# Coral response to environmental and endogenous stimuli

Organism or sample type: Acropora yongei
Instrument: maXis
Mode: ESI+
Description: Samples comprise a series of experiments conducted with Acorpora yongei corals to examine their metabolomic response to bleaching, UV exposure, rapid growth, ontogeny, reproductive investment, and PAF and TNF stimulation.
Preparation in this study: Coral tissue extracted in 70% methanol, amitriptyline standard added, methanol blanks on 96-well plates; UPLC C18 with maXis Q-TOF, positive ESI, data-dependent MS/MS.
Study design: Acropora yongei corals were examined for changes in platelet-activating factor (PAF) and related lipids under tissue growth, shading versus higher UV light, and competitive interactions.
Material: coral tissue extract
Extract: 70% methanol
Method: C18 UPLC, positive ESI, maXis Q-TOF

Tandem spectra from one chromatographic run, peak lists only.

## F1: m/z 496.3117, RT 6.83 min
131.069:57,
158.966:64,
184.069:65,
211.133:56,
216.924:53,
221.162:51,
226.953:100,
227.127:60,
233.156:64,
294.929:60,
301.137:41,
321.294:37,
345.069:73,
363.133:58,
371.160:59,
381.277:60,
393.288:44,
408.248:39,
411.847:56,
425.053:49,
451.294:36,
453.292:67,
456.344:72,
470.904:64,
475.315:38,
476.279:58,
478.666:46,
494.323:59

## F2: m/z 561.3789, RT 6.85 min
152.052:44,
177.113:64,
192.073:52,
220.933:51,
224.114:74,
227.947:48,
229.069:51,
300.913:61,
301.142:100,
317.201:41,
319.193:59,
362.929:41,
371.164:39,
380.897:48,
389.299:45,
393.301:45,
402.870:53,
419.879:52,
420.862:40,
449.298:41,
458.873:81,
461.384:39,
474.340:63,
503.334:56,
513.439:43,
555.201:45,
559.279:39,
559.372:55

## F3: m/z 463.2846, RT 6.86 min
126.098:57,
147.119:53,
156.076:100,
197.123:69,
221.077:43,
249.072:60,
249.132:51,
262.922:44,
279.085:42,
293.271:53,
310.850:51,
310.920:60,
319.175:58,
319.218:40,
321.234:41,
337.167:45,
343.353:48,
349.267:52,
367.859:48,
375.301:43,
376.270:41,
377.204:83,
383.157:41,
386.288:44,
388.344:41,
402.267:41,
419.247:51,
425.119:53

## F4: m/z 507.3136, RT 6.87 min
184.907:81,
185.121:91,
194.936:98,
200.107:55,
215.061:73,
220.923:66,
229.156:69,
239.092:75,
288.910:54,
301.134:72,
302.932:91,
319.200:87,
323.223:70,
329.175:67,
335.255:95,
347.176:72,
352.114:78,
371.157:90,
382.195:54,
387.285:63,
388.096:100,
393.316:61,
404.794:87,
408.860:58,
419.316:73,
421.221:78,
446.307:100,
505.341:64

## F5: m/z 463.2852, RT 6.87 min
107.962:69,
127.038:90,
129.996:100,
171.061:56,
173.013:55,
184.072:97,
191.150:59,
194.933:52,
195.053:49,
256.906:76,
273.066:45,
283.112:65,
302.209:62,
305.129:49,
329.215:58,
330.064:56,
337.156:56,
346.198:44,
358.314:62,
359.189:75,
363.137:66,
377.196:61,
380.144:56,
387.281:68,
390.382:77,
414.813:86,
422.255:51,
437.114:46

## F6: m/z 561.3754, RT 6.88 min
121.065:65,
143.036:100,
167.004:55,
206.083:80,
263.115:66,
265.150:63,
269.193:42,
292.160:65,
292.896:59,
295.158:77,
297.258:66,
309.112:66,
309.143:87,
316.167:52,
327.207:59,
345.239:48,
359.898:48,
414.833:84,
419.312:59,
421.221:55,
426.881:89,
429.273:51,
455.392:46,
461.272:75,
503.298:70,
505.479:48,
543.391:46,
559.872:80

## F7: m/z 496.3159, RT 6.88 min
109.100:79,
158.965:100,
186.015:65,
195.058:47,
209.048:48,
222.936:57,
226.954:81,
235.136:56,
251.083:46,
281.206:51,
306.870:42,
319.178:85,
327.192:52,
376.891:52,
377.204:43,
400.871:53,
403.309:54,
404.333:70,
410.866:74,
415.356:69,
420.282:44,
428.803:54,
435.355:69,
436.881:47,
447.300:51,
451.257:46,
463.249:52,
471.972:58

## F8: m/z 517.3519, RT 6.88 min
107.966:71,
125.092:88,
158.972:86,
195.094:66,
231.106:83,
237.154:72,
243.929:63,
247.056:62,
272.964:100,
291.110:68,
296.870:85,
303.234:83,
311.194:77,
319.186:86,
332.970:80,
350.872:66,
371.076:72,
371.149:77,
372.219:65,
396.825:74,
400.194:71,
403.271:80,
418.856:66,
441.289:78,
453.271:63,
459.305:68,
506.934:58,
515.325:65

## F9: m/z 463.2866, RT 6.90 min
107.085:69,
111.042:84,
113.065:50,
143.065:97,
151.041:84,
172.122:67,
191.947:91,
219.069:56,
250.932:64,
263.888:94,
292.930:52,
295.128:70,
309.105:78,
345.177:100,
345.277:75,
347.251:81,
348.253:63,
353.128:66,
354.895:55,
358.138:61,
383.091:47,
403.322:47,
404.262:69,
404.290:69,
415.195:69,
444.314:64,
461.333:94,
461.373:70

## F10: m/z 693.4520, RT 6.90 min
181.060:88,
184.073:87,
187.155:69,
196.074:85,
209.126:76,
220.932:75,
262.919:90,
288.918:55,
319.154:63,
336.923:78,
347.923:100,
355.206:69,
363.256:67,
373.965:63,
413.182:76,
425.271:64,
435.170:69,
436.125:100,
457.021:73,
467.315:75,
468.141:69,
506.371:79,
512.871:60,
630.115:82,
635.361:63,
668.854:72,
690.933:73,
691.509:90

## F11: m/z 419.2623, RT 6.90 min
108.043:79,
154.054:100,
193.120:63,
212.115:77,
215.070:56,
217.056:54,
220.932:49,
224.908:63,
236.958:69,
258.075:63,
278.334:25,
293.137:59,
294.141:24,
305.140:63,
305.216:24,
307.222:70,
309.126:77,
332.238:55,
333.200:77,
349.186:76,
359.255:61,
360.265:84,
363.221:97,
366.015:68,
403.174:56,
407.196:66

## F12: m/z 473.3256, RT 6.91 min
107.969:79,
109.030:87,
132.988:76,
135.077:81,
158.968:63,
167.035:67,
181.082:100,
184.142:59,
184.978:73,
195.100:80,
226.127:83,
234.929:57,
242.920:56,
262.139:63,
268.088:89,
300.924:60,
301.138:69,
313.142:63,
327.226:63,
335.190:73,
335.252:53,
347.236:57,
402.304:61,
414.356:60,
420.879:60,
431.140:53,
439.753:59,
471.354:81

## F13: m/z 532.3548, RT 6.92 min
104.107:22,
107.971:6,
129.994:6,
184.072:7,
194.933:5,
229.190:5,
262.922:4,
307.869:4,
318.064:4,
334.895:6,
346.107:6,
389.295:8,
399.881:4,
415.861:4,
429.279:6,
447.226:4,
470.190:4,
473.302:100,
473.393:7,
474.242:4,
474.307:40,
475.231:4,
475.303:15,
475.365:4,
475.420:4,
476.329:5,
476.847:5,
513.332:4

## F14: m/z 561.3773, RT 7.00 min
129.051:50,
139.063:32,
151.143:44,
156.046:50,
193.084:38,
203.105:33,
211.920:47,
219.971:50,
220.932:40,
251.089:43,
288.925:42,
289.154:83,
291.919:39,
295.183:40,
297.242:100,
307.166:36,
307.191:54,
310.373:35,
324.900:31,
326.908:44,
377.262:37,
405.238:57,
442.980:44,
477.327:35,
481.265:43,
501.380:44,
558.328:37,
559.420:40

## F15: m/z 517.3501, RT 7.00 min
109.103:70,
158.965:97,
175.114:52,
179.100:52,
193.087:87,
225.935:77,
226.953:80,
237.102:100,
243.937:67,
270.887:79,
271.235:59,
278.955:85,
279.264:66,
295.178:66,
305.866:97,
331.215:88,
378.311:82,
403.933:61,
409.186:82,
420.846:64,
433.191:56,
458.358:82,
459.266:66,
461.341:79,
462.816:72,
475.229:70,
479.333:82,
511.398:52

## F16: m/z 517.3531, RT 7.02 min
107.970:73,
115.007:63,
137.097:71,
184.080:34,
195.094:43,
197.084:81,
217.035:74,
219.098:51,
243.951:100,
246.941:76,
266.110:34,
295.110:43,
319.164:66,
332.887:47,
334.895:69,
374.184:54,
377.189:91,
400.238:76,
401.266:44,
449.154:50,
459.240:56,
461.251:59,
463.313:36,
466.278:60,
476.266:47,
482.357:54,
515.348:59,
515.402:73

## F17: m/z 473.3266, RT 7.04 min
133.100:52,
166.126:31,
184.075:56,
189.016:37,
200.057:42,
200.950:48,
207.030:48,
242.923:56,
249.050:65,
265.108:61,
279.035:52,
291.236:52,
295.104:35,
304.195:46,
315.230:48,
315.895:36,
317.297:37,
335.241:52,
338.927:72,
396.271:26,
401.258:22,
413.202:79,
415.276:46,
431.317:100,
460.914:43,
464.342:56,
467.995:35,
471.307:100

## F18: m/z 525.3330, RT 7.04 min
99.985:68,
262.249:46,
262.922:59,
263.920:46,
287.880:84,
288.928:98,
304.907:76,
322.909:54,
326.236:75,
337.076:75,
341.883:50,
347.169:51,
348.249:60,
371.138:58,
385.182:59,
387.854:45,
388.885:100,
391.287:79,
404.302:65,
405.371:69,
428.680:77,
463.207:70,
477.854:52,
506.872:55,
508.006:58,
520.294:56,
522.780:58,
523.267:70

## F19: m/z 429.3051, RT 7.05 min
97.065:90,
140.957:74,
151.040:64,
158.958:54,
164.144:90,
177.121:77,
221.157:56,
224.922:61,
239.074:51,
248.272:30,
258.117:50,
263.151:90,
271.313:77,
272.075:71,
275.126:50,
292.913:60,
296.329:40,
299.754:93,
301.141:53,
311.296:63,
334.982:43,
341.758:34,
367.222:100,
373.265:71,
386.910:50,
386.941:40,
405.163:61,
412.252:50

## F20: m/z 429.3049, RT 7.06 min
90.976:68,
158.966:65,
162.963:82,
174.932:93,
190.906:72,
197.112:45,
197.909:76,
239.113:66,
248.146:63,
256.011:62,
259.061:44,
265.250:25,
285.266:65,
294.106:77,
311.291:100,
312.292:72,
315.174:49,
321.134:69,
361.266:80,
364.272:66,
365.188:30,
367.233:89,
393.273:86,
410.435:70,
421.994:45,
427.424:61,
427.687:49,
427.803:34

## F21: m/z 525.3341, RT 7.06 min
116.077:88,
118.970:72,
141.056:78,
197.042:78,
231.058:65,
252.055:81,
276.203:78,
277.916:64,
288.919:65,
295.141:70,
304.910:65,
327.931:71,
343.913:100,
359.880:74,
389.262:78,
413.869:67,
421.352:84,
426.852:67,
444.821:94,
461.525:71,
477.188:65,
477.227:65,
478.180:83,
481.890:67,
484.327:62,
498.994:93,
522.367:64,
523.599:64

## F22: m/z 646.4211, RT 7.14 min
107.977:6,
125.005:7,
146.976:6,
156.948:7,
158.964:7,
184.073:100,
184.237:5,
185.077:16,
208.059:7,
220.935:8,
265.050:7,
293.125:8,
318.110:8,
360.870:7,
401.219:7,
440.855:6,
454.854:6,
461.859:6,
463.374:5,
482.389:7,
489.311:7,
498.253:6,
583.136:7,
587.322:12,
588.338:9,
596.349:6,
601.268:5,
644.438:6

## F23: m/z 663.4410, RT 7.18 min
177.090:42,
180.087:52,
184.073:100,
200.959:33,
207.096:41,
288.925:41,
295.142:33,
305.916:32,
308.920:32,
333.193:58,
348.190:54,
357.133:45,
365.288:46,
385.186:48,
424.222:35,
426.302:41,
452.896:51,
475.256:40,
477.358:32,
478.228:37,
480.839:33,
489.280:33,
500.855:39,
526.820:63,
558.094:37,
586.770:34,
588.218:31,
629.316:49

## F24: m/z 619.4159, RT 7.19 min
67.017:73,
124.998:100,
150.125:68,
183.821:68,
184.073:75,
185.081:95,
244.972:98,
248.219:67,
262.261:80,
265.964:83,
277.097:88,
306.947:77,
309.200:67,
311.107:90,
330.901:92,
335.132:85,
345.144:87,
409.291:70,
449.282:72,
515.380:90,
535.184:88,
553.361:77,
560.396:67,
562.343:83,
566.295:93,
599.371:67,
616.837:77,
617.411:73

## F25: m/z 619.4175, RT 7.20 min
108.086:67,
158.971:74,
163.070:63,
181.084:55,
194.936:64,
206.086:100,
210.125:72,
252.128:81,
278.916:46,
297.217:51,
310.201:51,
313.294:49,
323.270:82,
331.223:79,
368.894:45,
410.798:46,
415.267:65,
433.171:46,
446.119:49,
475.208:56,
485.751:78,
491.316:50,
512.110:51,
518.357:73,
550.349:51,
559.336:65,
616.327:64,
617.390:73

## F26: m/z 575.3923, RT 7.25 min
179.103:63,
220.932:78,
226.941:65,
236.928:62,
243.942:71,
262.916:71,
280.163:79,
288.922:82,
289.199:82,
293.135:84,
309.207:68,
310.194:62,
311.243:81,
335.937:75,
363.240:75,
374.854:78,
407.317:66,
433.283:66,
437.277:79,
444.838:76,
502.388:71,
504.361:63,
517.377:100,
527.358:66,
533.417:76,
555.356:68,
573.354:85,
573.836:65

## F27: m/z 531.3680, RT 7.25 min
104.108:100,
159.001:63,
217.115:81,
231.116:91,
245.196:86,
247.132:53,
249.179:69,
259.150:97,
262.918:58,
288.915:52,
294.175:75,
303.151:63,
334.134:78,
342.905:80,
343.253:58,
363.187:67,
388.905:84,
423.217:70,
438.439:81,
443.361:55,
473.318:83,
474.323:59,
475.322:83,
486.853:89,
489.205:56,
512.308:91,
529.238:55,
529.377:81

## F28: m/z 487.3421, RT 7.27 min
137.060:71,
139.071:87,
165.173:63,
171.028:39,
171.113:64,
184.072:72,
199.009:37,
205.070:53,
228.179:43,
289.186:72,
310.160:63,
315.128:71,
317.135:76,
332.804:88,
350.884:59,
359.782:45,
360.148:100,
368.184:45,
369.193:59,
401.295:52,
419.174:44,
441.324:61,
443.190:48,
464.699:56,
467.307:49,
469.279:56,
482.398:63,
485.344:41

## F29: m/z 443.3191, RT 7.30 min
95.087:100,
157.100:80,
158.963:59,
159.091:82,
161.093:73,
174.990:70,
183.055:58,
185.137:99,
189.015:83,
199.070:73,
209.088:79,
214.099:70,
220.946:71,
257.062:86,
271.153:74,
278.078:94,
286.154:71,
297.021:89,
303.147:86,
312.888:70,
331.114:68,
340.350:67,
354.891:65,
358.220:70,
385.263:77,
424.323:68,
427.227:64,
431.838:45

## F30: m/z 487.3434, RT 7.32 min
115.073:69,
129.991:85,
145.098:100,
147.109:53,
181.022:71,
187.127:51,
200.955:73,
253.168:85,
274.914:73,
278.925:92,
296.157:83,
312.293:68,
313.194:54,
315.802:85,
337.148:71,
349.393:83,
381.234:68,
401.162:76,
403.053:53,
422.795:68,
431.366:76,
432.317:46,
477.109:76,
485.281:80

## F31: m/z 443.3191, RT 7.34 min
134.931:35,
135.142:63,
158.966:89,
187.116:70,
189.008:49,
201.040:27,
207.038:100,
220.935:79,
243.131:79,
261.127:49,
262.116:57,
262.148:76,
266.896:65,
279.035:60,
301.110:97,
308.077:89,
309.210:52,
329.096:68,
331.114:89,
333.966:57,
337.039:59,
345.243:46,
352.114:95,
365.150:51,
384.237:84,
438.195:63,
441.285:70

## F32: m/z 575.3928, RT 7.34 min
175.106:94,
181.082:62,
197.115:65,
200.944:83,
221.080:80,
238.929:100,
259.147:79,
277.243:89,
288.916:70,
303.234:98,
304.914:71,
315.237:91,
324.868:65,
329.176:55,
345.273:85,
350.913:71,
371.161:79,
375.178:79,
403.282:56,
403.314:52,
415.308:68,
479.229:71,
487.358:58,
489.363:59,
489.394:59,
507.374:55,
513.358:68,
560.823:77

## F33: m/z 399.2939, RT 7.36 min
104.094:76,
109.101:66,
123.121:79,
155.138:97,
184.072:55,
195.935:31,
197.009:84,
217.103:72,
223.918:97,
226.963:64,
231.083:98,
287.148:76,
288.134:64,
307.160:74,
312.808:41,
313.181:72,
343.995:64,
344.250:60,
348.160:78,
390.162:40,
397.218:100

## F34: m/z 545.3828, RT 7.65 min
133.084:61,
158.963:91,
202.154:63,
230.937:48,
251.127:47,
270.976:72,
314.912:47,
343.917:63,
347.247:69,
350.890:68,
379.345:61,
385.271:37,
388.097:100,
404.493:92,
442.996:67,
461.255:57,
472.128:67,
475.398:64,
477.344:53,
489.442:56,
499.328:48,
540.963:25,
542.278:59,
543.391:55

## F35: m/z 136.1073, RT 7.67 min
94.063:14,
103.050:5,
106.065:48,
108.082:14,
118.070:15,
120.081:27,
121.090:100,
122.096:18,
123.096:15,
133.081:12,
136.108:31

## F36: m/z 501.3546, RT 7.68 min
158.966:100,
226.954:51,
241.142:58,
245.080:45,
253.102:38,
287.191:41,
295.213:38,
298.890:45,
298.914:28,
302.264:69,
305.195:64,
316.960:46,
318.880:39,
323.134:43,
344.877:30,
371.168:44,
395.835:46,
405.258:25,
420.801:37,
432.735:32,
433.377:34,
440.286:40,
441.326:53,
445.278:47,
447.346:44,
485.316:54,
485.360:46,
499.796:37

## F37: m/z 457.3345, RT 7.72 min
135.870:31,
135.948:26,
147.121:100,
197.073:75,
236.919:35,
239.062:85,
267.115:38,
274.922:82,
288.935:66,
290.924:71,
321.138:60,
325.181:89,
331.216:55,
347.088:55,
377.213:65,
380.851:66,
382.356:37,
391.299:26,
401.267:54,
437.365:72,
452.375:34,
454.146:45,
454.180:48

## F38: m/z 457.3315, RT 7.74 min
123.114:34,
136.073:85,
139.108:97,
154.939:92,
162.937:73,
184.912:95,
194.939:58,
197.076:94,
206.947:100,
261.124:68,
280.236:48,
295.193:92,
299.072:48,
313.209:84,
317.191:74,
332.226:77,
332.658:34,
377.232:65,
411.314:69,
415.267:92,
455.270:66,
455.486:74

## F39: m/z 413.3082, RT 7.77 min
109.098:74,
133.100:33,
145.105:36,
148.078:72,
150.127:67,
194.939:54,
215.069:62,
218.104:60,
223.096:63,
277.024:65,
304.267:62,
311.239:24,
313.205:48,
331.223:61,
343.216:53,
359.174:40,
367.194:100,
369.242:44,
406.272:60,
410.971:37

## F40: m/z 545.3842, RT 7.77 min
158.963:27,
159.966:47,
185.072:48,
231.206:39,
253.118:33,
255.091:71,
270.972:100,
271.989:41,
277.199:37,
281.106:46,
285.111:58,
292.899:46,
300.927:31,
343.234:36,
350.890:49,
353.254:39,
360.952:37,
366.867:63,
380.182:51,
395.973:81,
409.186:64,
439.159:54,
473.326:40,
477.322:58,
489.349:54,
511.307:31,
516.310:45,
528.825:40

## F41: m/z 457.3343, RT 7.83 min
153.085:68,
158.968:68,
169.081:66,
222.155:80,
255.132:38,
298.223:59,
308.857:56,
324.828:44,
332.165:77,
345.125:51,
349.115:100,
415.272:46,
454.264:38

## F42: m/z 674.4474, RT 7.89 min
184.074:100,
185.078:12,
200.952:21,
238.797:9,
264.921:10,
281.177:11,
305.248:9,
330.911:12,
335.898:8,
336.921:10,
337.164:12,
349.218:10,
380.914:9,
393.310:7,
407.273:8,
408.286:8,
409.288:12,
447.908:9,
500.495:8,
501.105:12,
501.480:8,
502.974:8,
512.196:7,
524.803:9,
529.500:8,
601.508:9,
655.438:9,
671.828:11

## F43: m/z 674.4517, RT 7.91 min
104.108:10,
137.062:12,
158.960:12,
184.073:100,
200.954:40,
201.170:11,
259.211:11,
262.938:11,
285.935:13,
330.907:16,
336.923:10,
398.953:10,
400.943:11,
404.289:11,
404.910:14,
409.295:12,
410.298:11,
418.200:16,
425.870:10,
446.871:13,
471.410:10,
507.786:11,
512.402:11,
557.177:13,
611.430:12,
636.363:10,
671.465:11,
672.432:12

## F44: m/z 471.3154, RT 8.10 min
200.955:84,
202.046:50,
207.130:36,
226.954:73,
266.896:84,
282.119:96,
305.902:77,
307.104:80,
310.913:48,
329.122:100,
332.913:73,
334.891:61,
401.857:64,
423.241:80,
424.246:68,
424.775:38,
429.282:70,
469.283:57

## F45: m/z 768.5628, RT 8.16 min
125.001:14,
158.966:22,
169.086:18,
184.073:100,
185.075:22,
226.952:29,
227.956:20,
278.902:12,
300.886:22,
303.283:14,
327.935:17,
336.944:17,
339.254:15,
356.907:12,
362.920:13,
415.909:11,
424.902:12,
430.863:12,
430.929:14,
461.269:14,
469.939:16,
482.358:12,
645.842:17,
708.367:17,
764.533:14,
766.495:12,
766.568:14,
766.688:12

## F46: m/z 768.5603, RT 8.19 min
158.956:16,
184.074:100,
185.080:12,
221.174:15,
226.950:40,
251.083:15,
288.917:19,
289.913:11,
294.943:22,
305.195:11,
362.927:32,
366.224:12,
370.912:14,
376.942:11,
383.184:14,
384.436:16,
430.904:10,
430.933:10,
472.306:17,
492.879:17,
544.859:12,
570.836:10,
582.872:12,
692.859:12,
694.096:17,
712.818:13,
765.515:13,
766.542:13

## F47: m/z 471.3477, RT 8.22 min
128.956:80,
131.053:38,
158.967:46,
171.004:46,
200.952:100,
249.163:63,
262.919:72,
271.120:39,
284.144:67,
335.215:53,
360.972:44,
361.891:26,
401.262:67,
425.329:60,
433.287:41,
450.991:54,
469.240:72,
469.309:55

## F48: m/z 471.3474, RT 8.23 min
109.103:76,
125.101:60,
129.984:40,
149.129:66,
150.953:54,
158.959:96,
179.975:100,
180.132:96,
187.095:94,
200.953:47,
214.012:72,
233.050:72,
235.176:31,
259.163:62,
272.157:93,
272.919:75,
282.129:76,
283.099:63,
309.130:68,
314.941:79,
369.231:69,
373.330:69,
401.294:50,
426.298:44,
427.392:29,
469.276:81,
469.352:40

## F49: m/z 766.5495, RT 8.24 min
81.083:6,
125.001:11,
171.061:10,
184.074:100,
184.142:8,
193.082:8,
226.951:14,
270.973:8,
288.918:8,
356.919:9,
376.938:9,
379.252:7,
383.301:8,
404.910:9,
424.884:17,
438.189:12,
491.965:8,
494.891:9,
558.837:7,
584.872:7,
585.797:7,
586.934:6,
695.423:7,
707.329:7,
709.443:6,
763.479:9,
764.502:7,
764.563:8

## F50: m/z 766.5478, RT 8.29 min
124.997:7,
135.001:9,
184.074:100,
185.081:6,
200.951:8,
206.158:7,
221.180:6,
243.945:9,
251.021:9,
270.977:10,
288.929:6,
294.927:5,
354.956:10,
356.905:7,
362.931:6,
378.916:6,
380.254:8,
383.305:8,
437.197:6,
518.499:7,
547.344:8,
585.529:8,
626.405:7,
626.529:6,
629.107:6,
673.444:6,
701.521:7,
763.514:8

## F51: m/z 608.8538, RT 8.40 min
133.983:12,
148.954:14,
158.958:14,
198.915:15,
200.949:100,
204.073:12,
220.937:13,
226.947:13,
268.948:22,
290.920:19,
294.768:11,
295.062:18,
310.176:11,
310.937:15,
315.049:16,
327.230:21,
328.237:14,
329.236:18,
336.925:15,
422.868:11,
422.991:13,
434.342:12,
536.361:15,
547.066:13,
551.427:12,
563.318:11,
602.516:14,
605.435:18
